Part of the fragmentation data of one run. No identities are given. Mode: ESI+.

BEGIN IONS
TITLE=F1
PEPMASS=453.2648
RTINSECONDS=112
86.021 4
86.057 4
127.055 3
153.110 6
181.108 11
199.121 4
209.107 3
227.119 100
228.122 16
END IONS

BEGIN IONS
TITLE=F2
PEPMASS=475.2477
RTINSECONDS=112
86.057 8
129.070 8
227.118 45
228.121 8
249.103 100
250.106 20
265.070 8
283.082 11
301.093 25
319.103 18
END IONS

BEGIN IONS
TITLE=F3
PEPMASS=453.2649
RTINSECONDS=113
86.021 5
86.057 5
127.054 3
153.110 7
181.109 14
199.121 4
209.106 3
227.119 100
228.122 16
END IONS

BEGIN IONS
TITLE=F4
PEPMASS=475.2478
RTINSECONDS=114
86.057 6
129.070 7
227.119 43
228.122 7
249.103 100
250.106 18
265.070 8
283.081 9
301.093 24
319.104 19
END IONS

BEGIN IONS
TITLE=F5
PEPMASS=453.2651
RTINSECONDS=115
86.021 5
86.057 6
127.054 3
153.110 9
181.108 15
182.111 2
199.121 5
209.106 4
227.119 100
228.122 16
END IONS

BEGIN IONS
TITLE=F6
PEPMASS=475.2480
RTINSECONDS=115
86.057 8
181.109 7
227.118 45
228.122 7
249.102 100
250.105 18
265.070 7
283.081 14
301.092 30
319.105 18
END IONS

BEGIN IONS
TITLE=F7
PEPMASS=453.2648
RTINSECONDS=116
86.021 5
86.057 6
127.054 3
153.110 9
181.108 16
199.121 5
209.106 4
227.119 100
228.122 16
END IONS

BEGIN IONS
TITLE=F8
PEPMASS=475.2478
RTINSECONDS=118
86.057 9
110.037 8
129.070 9
227.119 45
249.103 100
250.106 16
265.070 8
283.081 11
301.094 25
319.105 17
END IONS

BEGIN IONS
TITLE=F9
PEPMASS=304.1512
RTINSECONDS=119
72.038 11
118.032 9
144.051 13
146.031 48
147.034 5
159.063 12
170.034 7
188.046 100
189.049 13
205.074 8
END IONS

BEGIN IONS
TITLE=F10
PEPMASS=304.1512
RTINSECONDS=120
72.038 11
118.032 7
132.049 5
144.051 12
146.031 52
159.064 14
170.034 5
188.046 100
189.050 11
205.074 7
END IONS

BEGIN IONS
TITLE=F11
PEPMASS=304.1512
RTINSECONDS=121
72.038 12
118.031 7
132.049 10
144.051 16
146.031 46
159.063 23
170.033 10
188.046 100
189.049 11
205.074 7
END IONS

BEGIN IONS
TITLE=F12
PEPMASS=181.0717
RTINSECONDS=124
70.022 20
84.005 7
97.039 3
98.023 7
98.939 6
125.038 100
126.043 3
153.073 15
153.109 3
181.072 78
END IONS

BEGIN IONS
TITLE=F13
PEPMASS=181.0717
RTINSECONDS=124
70.023 20
84.004 10
98.023 7
98.938 10
125.038 100
126.041 3
153.036 4
153.073 16
153.110 3
181.072 87
END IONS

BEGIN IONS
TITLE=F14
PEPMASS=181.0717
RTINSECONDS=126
70.022 19
80.008 3
84.005 8
97.038 3
98.023 7
98.939 5
125.038 100
126.041 4
153.073 12
181.072 78
END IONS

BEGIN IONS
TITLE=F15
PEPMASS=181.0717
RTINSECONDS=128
70.022 22
80.009 3
84.005 10
98.023 6
98.938 6
125.039 100
126.040 5
153.073 12
153.111 3
181.071 85
END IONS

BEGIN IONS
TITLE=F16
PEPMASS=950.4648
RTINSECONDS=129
521.267 8
527.243 43
528.244 10
697.318 13
722.339 10
794.372 80
795.375 29
796.378 11
851.394 11
950.464 100
END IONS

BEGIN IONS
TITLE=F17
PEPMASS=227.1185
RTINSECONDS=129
70.023 7
84.005 4
86.021 4
86.057 5
125.038 56
153.074 10
153.110 5
181.072 100
182.075 6
183.067 6
END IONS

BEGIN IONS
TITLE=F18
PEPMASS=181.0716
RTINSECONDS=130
70.022 15
80.008 2
84.005 4
97.039 3
98.022 6
98.939 6
125.038 100
126.042 4
153.074 10
181.071 65
END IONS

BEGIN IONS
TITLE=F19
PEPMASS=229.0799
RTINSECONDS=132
70.022 5
84.005 3
125.038 48
153.073 12
181.072 100
182.075 5
183.067 17
END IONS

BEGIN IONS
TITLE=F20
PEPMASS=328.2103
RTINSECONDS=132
70.022 42
84.041 11
86.057 11
91.016 13
119.016 15
120.047 15
129.070 10
136.045 65
215.117 29
229.134 100
END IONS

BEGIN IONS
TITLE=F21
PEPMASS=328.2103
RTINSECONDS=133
70.022 38
91.016 13
119.015 17
120.047 15
129.070 11
136.045 65
183.124 11
215.117 24
229.134 100
230.138 10
END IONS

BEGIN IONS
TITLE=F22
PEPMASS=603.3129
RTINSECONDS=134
136.045 10
147.047 18
169.107 14
197.105 19
233.109 8
244.110 100
245.113 14
261.106 6
407.185 9
603.312 17
END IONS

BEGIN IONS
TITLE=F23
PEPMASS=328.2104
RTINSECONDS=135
70.023 38
84.041 10
86.058 10
119.015 12
120.047 12
129.070 11
136.045 45
215.117 15
229.134 100
230.138 10
END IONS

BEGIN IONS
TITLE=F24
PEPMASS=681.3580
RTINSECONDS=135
127.054 10
155.053 15
244.111 20
268.113 14
414.190 31
415.194 8
511.248 100
512.251 29
568.271 16
681.359 31
END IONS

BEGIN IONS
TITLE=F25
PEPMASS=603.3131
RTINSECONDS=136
70.022 6
136.045 10
147.047 19
169.107 15
197.105 20
233.109 7
244.110 100
245.113 15
407.185 9
603.312 16
END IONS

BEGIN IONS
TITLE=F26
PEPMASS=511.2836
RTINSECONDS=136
70.023 12
127.054 68
155.053 100
156.056 11
183.124 11
187.083 54
244.110 36
250.137 13
325.174 12
511.284 10
END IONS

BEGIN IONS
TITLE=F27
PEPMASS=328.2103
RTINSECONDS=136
70.022 39
86.057 8
110.036 7
120.048 7
136.045 21
169.107 9
183.124 8
215.117 9
229.134 100
230.137 9
END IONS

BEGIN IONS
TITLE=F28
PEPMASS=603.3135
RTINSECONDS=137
136.045 11
147.047 20
169.107 15
197.105 20
233.109 8
244.110 100
245.113 15
261.106 7
407.184 9
603.312 15
END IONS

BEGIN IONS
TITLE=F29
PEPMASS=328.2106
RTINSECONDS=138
70.022 40
72.038 6
110.036 5
120.048 6
129.071 6
136.045 15
169.107 11
183.124 8
229.134 100
230.137 10
END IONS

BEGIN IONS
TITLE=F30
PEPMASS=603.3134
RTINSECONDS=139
136.045 11
147.047 18
169.107 14
197.105 19
233.109 7
244.110 100
245.114 15
261.106 7
407.185 9
603.313 16
END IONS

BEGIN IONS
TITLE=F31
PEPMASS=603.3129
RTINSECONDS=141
136.045 11
147.047 17
169.107 15
197.105 18
233.109 8
244.110 100
245.113 15
261.106 9
407.185 7
603.312 14
END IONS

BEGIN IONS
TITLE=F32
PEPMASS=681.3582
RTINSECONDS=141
155.053 14
226.098 12
268.113 17
286.161 20
341.170 12
396.179 10
456.239 30
553.296 100
554.299 34
681.358 30
END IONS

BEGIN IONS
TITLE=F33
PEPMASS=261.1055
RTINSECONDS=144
86.021 18
103.018 11
114.021 9
120.047 100
121.051 8
160.085 7
170.042 56
170.069 13
187.099 7
261.105 8
END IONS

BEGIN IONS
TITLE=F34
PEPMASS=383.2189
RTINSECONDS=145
70.022 15
86.057 5
116.036 7
127.054 100
128.057 8
129.070 4
155.053 95
156.056 9
183.124 5
240.151 5
END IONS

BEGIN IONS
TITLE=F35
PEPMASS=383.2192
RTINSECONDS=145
70.023 15
86.057 5
116.037 6
127.054 100
128.057 8
129.070 4
155.053 97
156.056 8
183.125 5
240.152 6
END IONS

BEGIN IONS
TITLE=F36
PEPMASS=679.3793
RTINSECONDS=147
147.047 6
226.098 12
244.110 50
245.113 7
321.180 6
339.191 6
341.170 100
342.173 20
436.249 6
679.378 30
END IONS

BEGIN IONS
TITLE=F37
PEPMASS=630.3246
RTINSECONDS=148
129.070 9
147.047 19
197.105 9
217.098 12
244.110 100
245.113 17
369.182 9
391.189 9
411.252 9
630.325 20
END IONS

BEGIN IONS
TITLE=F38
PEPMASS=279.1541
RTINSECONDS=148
69.027 3
84.041 3
86.057 39
103.018 12
107.014 3
110.035 2
120.047 100
121.051 9
136.045 6
166.059 4
END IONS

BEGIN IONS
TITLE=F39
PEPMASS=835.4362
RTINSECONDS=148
127.055 7
155.053 12
244.111 8
414.191 13
422.232 8
511.248 49
512.251 13
568.271 25
569.274 8
835.435 100
END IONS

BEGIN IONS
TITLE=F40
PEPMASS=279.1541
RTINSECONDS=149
84.004 6
86.057 55
91.016 6
103.018 11
107.014 13
110.037 6
120.048 100
121.050 9
136.045 15
166.059 9
END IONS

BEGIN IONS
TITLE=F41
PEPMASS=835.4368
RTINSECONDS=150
155.053 14
244.111 8
414.191 16
422.233 7
511.248 55
512.251 14
553.296 8
568.271 25
569.274 8
835.436 100
END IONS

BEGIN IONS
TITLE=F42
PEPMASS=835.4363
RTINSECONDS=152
127.055 10
155.053 17
244.111 10
414.192 17
422.232 8
511.248 57
512.251 15
553.296 14
568.271 26
835.435 100
END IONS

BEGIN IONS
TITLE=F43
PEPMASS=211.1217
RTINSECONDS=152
70.022 31
86.057 22
98.023 19
114.057 13
138.097 48
153.037 15
154.045 100
155.126 15
183.124 26
211.122 34
END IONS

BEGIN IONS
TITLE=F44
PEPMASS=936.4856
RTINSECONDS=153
244.110 20
414.191 15
454.224 14
511.248 87
512.251 23
568.271 43
778.411 14
933.483 20
934.487 15
936.485 100
END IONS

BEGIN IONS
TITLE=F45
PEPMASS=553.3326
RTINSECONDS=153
70.023 8
130.018 5
147.047 26
169.107 5
183.124 19
211.122 27
227.083 8
244.110 100
245.113 15
553.332 7
END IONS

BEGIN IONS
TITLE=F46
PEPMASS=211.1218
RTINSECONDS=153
70.022 32
86.057 20
98.023 22
114.057 11
138.097 46
153.037 15
154.045 100
155.126 14
183.124 26
211.122 33
END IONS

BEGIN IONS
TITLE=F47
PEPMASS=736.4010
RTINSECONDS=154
129.070 8
155.054 11
171.050 6
226.098 18
244.110 28
341.171 100
342.173 19
566.291 10
567.299 5
736.403 8
END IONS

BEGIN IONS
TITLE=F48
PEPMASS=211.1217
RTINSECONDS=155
70.022 44
86.057 21
98.023 23
114.057 18
138.097 54
153.038 15
154.045 100
155.126 16
183.124 27
211.122 44
END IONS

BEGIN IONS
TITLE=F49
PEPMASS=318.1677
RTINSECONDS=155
86.057 31
118.031 6
129.070 6
144.051 20
146.030 47
159.064 11
170.034 7
188.046 100
189.050 11
205.074 8
END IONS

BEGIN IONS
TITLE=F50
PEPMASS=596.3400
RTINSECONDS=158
127.054 48
155.053 100
169.107 23
197.105 17
226.135 17
250.137 11
254.132 26
272.144 41
329.170 34
596.340 28
END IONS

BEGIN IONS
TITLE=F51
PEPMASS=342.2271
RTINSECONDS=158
70.022 30
86.057 13
110.036 2
120.047 2
183.124 12
211.123 2
229.134 100
230.138 11
END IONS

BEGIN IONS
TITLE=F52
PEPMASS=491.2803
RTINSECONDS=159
120.047 69
171.050 49
183.125 57
197.105 32
211.122 40
263.122 100
279.154 53
288.140 85
336.143 39
392.209 28
END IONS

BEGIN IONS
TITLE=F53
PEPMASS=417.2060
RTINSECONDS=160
70.022 15
116.037 11
120.047 18
127.054 78
128.058 7
155.053 74
156.056 8
211.122 100
217.112 5
302.152 6
END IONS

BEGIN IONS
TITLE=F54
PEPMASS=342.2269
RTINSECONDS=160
70.022 31
84.041 4
86.057 15
98.023 3
110.036 4
120.048 4
183.124 15
211.123 4
229.134 100
230.138 11
END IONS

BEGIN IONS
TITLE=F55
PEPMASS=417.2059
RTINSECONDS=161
70.022 17
86.057 6
116.037 12
120.048 23
127.054 100
128.057 9
155.053 89
156.056 9
211.122 65
217.112 6
END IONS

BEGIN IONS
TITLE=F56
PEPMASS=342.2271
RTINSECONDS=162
70.023 57
84.041 11
86.057 32
110.036 17
120.048 16
129.070 15
183.124 47
211.122 10
229.134 100
230.139 10
END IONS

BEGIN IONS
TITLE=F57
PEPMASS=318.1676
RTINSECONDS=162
86.057 14
130.033 21
132.049 50
142.035 11
144.051 38
146.030 25
159.064 100
160.067 10
170.034 24
188.046 50
END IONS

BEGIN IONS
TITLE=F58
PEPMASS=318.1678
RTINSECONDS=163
86.057 14
130.033 19
132.049 48
142.035 13
144.051 35
146.030 21
159.064 100
160.067 11
170.033 23
188.046 39
END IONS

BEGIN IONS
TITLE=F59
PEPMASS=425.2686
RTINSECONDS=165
70.022 28
86.057 16
116.036 28
169.107 100
170.110 13
183.124 78
197.105 49
211.122 88
212.125 12
310.199 12
END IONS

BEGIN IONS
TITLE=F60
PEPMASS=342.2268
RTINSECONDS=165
70.022 32
86.057 14
98.023 3
110.036 3
120.048 3
183.124 14
211.122 4
229.134 100
230.138 12
319.084 4
END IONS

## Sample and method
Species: Paenibacillus
Mass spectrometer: impact HD
Study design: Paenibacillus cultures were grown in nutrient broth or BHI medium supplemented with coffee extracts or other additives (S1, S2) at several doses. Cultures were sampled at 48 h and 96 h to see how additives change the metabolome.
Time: 96 h
Medium: Nutrient Broth
Treatment: coffee extract
Material: bacterial culture extract
Study: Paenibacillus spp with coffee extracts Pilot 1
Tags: Paenibacillus, Coffee
Repository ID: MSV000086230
